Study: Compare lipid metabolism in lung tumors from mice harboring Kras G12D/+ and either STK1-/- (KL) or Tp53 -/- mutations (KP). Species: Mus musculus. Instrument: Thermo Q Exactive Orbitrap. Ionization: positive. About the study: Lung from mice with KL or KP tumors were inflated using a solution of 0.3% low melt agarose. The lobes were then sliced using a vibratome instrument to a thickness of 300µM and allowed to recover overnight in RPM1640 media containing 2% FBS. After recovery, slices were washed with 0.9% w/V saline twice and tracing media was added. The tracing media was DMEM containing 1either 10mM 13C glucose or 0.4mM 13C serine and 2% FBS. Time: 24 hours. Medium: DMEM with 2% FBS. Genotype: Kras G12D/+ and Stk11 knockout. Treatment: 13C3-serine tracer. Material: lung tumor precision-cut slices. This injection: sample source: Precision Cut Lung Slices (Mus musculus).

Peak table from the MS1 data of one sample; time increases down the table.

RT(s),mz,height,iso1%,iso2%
821,1000.833,1.3e6,-,-
821,581.532,1.3e6,-,-
821,983.789,9.3e5,-,-
821,692.530,8.7e5,-,-
821,764.522,8.5e5,-,-
821,746.641,8.2e5,-,-
821,1078.795,7.6e5,-,-
822,837.681,7.6e6,64,-
822,916.678,7.4e6,55,17
822,824.615,5.7e6,54,-
822,894.791,7.5e5,-,-
822,823.666,3.5e6,58,-
822,624.504,2.9e6,-,-
822,625.623,1.4e6,-,-
822,1630.389,1.0e6,-,-
823,669.545,4.8e6,48,-
823,861.763,1.3e6,-,-
823,583.508,1.0e6,-,-
823,700.550,6.4e6,44,11
823,958.871,2.2e6,-,-
823,600.556,2.0e6,-,-
823,652.537,1.7e6,-,-
823,874.725,1.1e6,-,-
823,807.762,7.4e5,-,-
824,623.501,6.4e6,-,-
824,668.560,4.8e6,37,-
824,623.616,4.1e6,-,-
824,665.490,3.7e6,49,-
824,877.876,1.2e6,-,-
824,879.882,1.0e6,-,-
824,963.760,8.6e5,-,-
824,624.620,3.9e6,-,-
824,867.842,3.5e6,54,65
824,608.597,2.1e6,-,-
824,691.527,2.0e6,-,-
824,873.861,1.5e6,-,-
824,590.586,1.5e6,50,-
825,622.613,6.2e6,-,-
825,958.785,2.4e6,86,-
825,961.880,2.1e6,-,-
825,740.522,1.7e6,68,-
825,876.683,1.2e6,70,-
825,779.694,1.1e6,-,-
825,934.812,8.9e5,-,-
825,888.801,4.3e6,57,27
825,959.873,4.3e6,-,-
825,891.811,3.9e6,55,26
825,860.818,3.3e6,-,-
825,806.568,2.2e6,-,-
825,864.708,1.8e6,74,-
825,875.869,1.4e6,-,-
825,982.785,1.2e6,-,-
825,839.553,8.4e5,-,-
826,861.822,5.7e6,-,-
826,865.836,5.1e6,57,-
826,962.757,2.1e6,-,-
826,1052.788,1.7e6,79,28
826,660.557,1.5e6,-,-
826,914.721,1.3e6,65,-
826,907.824,1.3e6,-,-
826,808.739,9.8e5,-,-
826,541.518,8.3e5,-,-
826,793.570,7.6e5,-,-
826,849.681,7.0e5,-,-
826,826.632,5.7e6,51,16
826,621.545,2.4e6,-,-
826,778.691,1.5e6,-,-
827,932.807,3.4e6,-,-
827,580.539,3.3e6,21,-
827,712.587,1.4e6,-,-
827,879.762,1.3e6,-,-
827,960.792,1.0e6,-,-
827,911.838,8.5e5,-,-
827,881.889,7.5e5,-,-
827,862.826,3.6e6,-,-
827,1028.789,3.2e6,86,34
827,974.807,8.1e5,-,-
828,998.808,6.1e6,28,-
828,808.621,4.9e6,-,-
828,859.815,4.2e6,-,-
828,732.589,1.2e6,-,-
828,804.647,1.2e6,-,-
828,871.715,9.4e5,-,-
828,737.579,9.2e5,-,-
828,914.661,8.3e5,-,-
828,1001.835,7.1e5,-,-
828,956.863,5.3e6,73,-
828,617.606,4.1e6,29,-
828,864.832,3.9e6,-,-
828,906.820,3.1e6,-,-
828,976.765,2.4e6,76,66
828,933.809,2.3e6,-,-
828,878.758,2.2e6,-,-
828,979.841,1.6e6,-,-
828,636.619,1.4e6,-,-
828,914.849,1.4e6,-,-
828,870.853,1.3e6,-,-
828,962.884,1.1e6,90,51
828,993.753,9.1e5,-,-
829,772.273,2.6e6,68,60
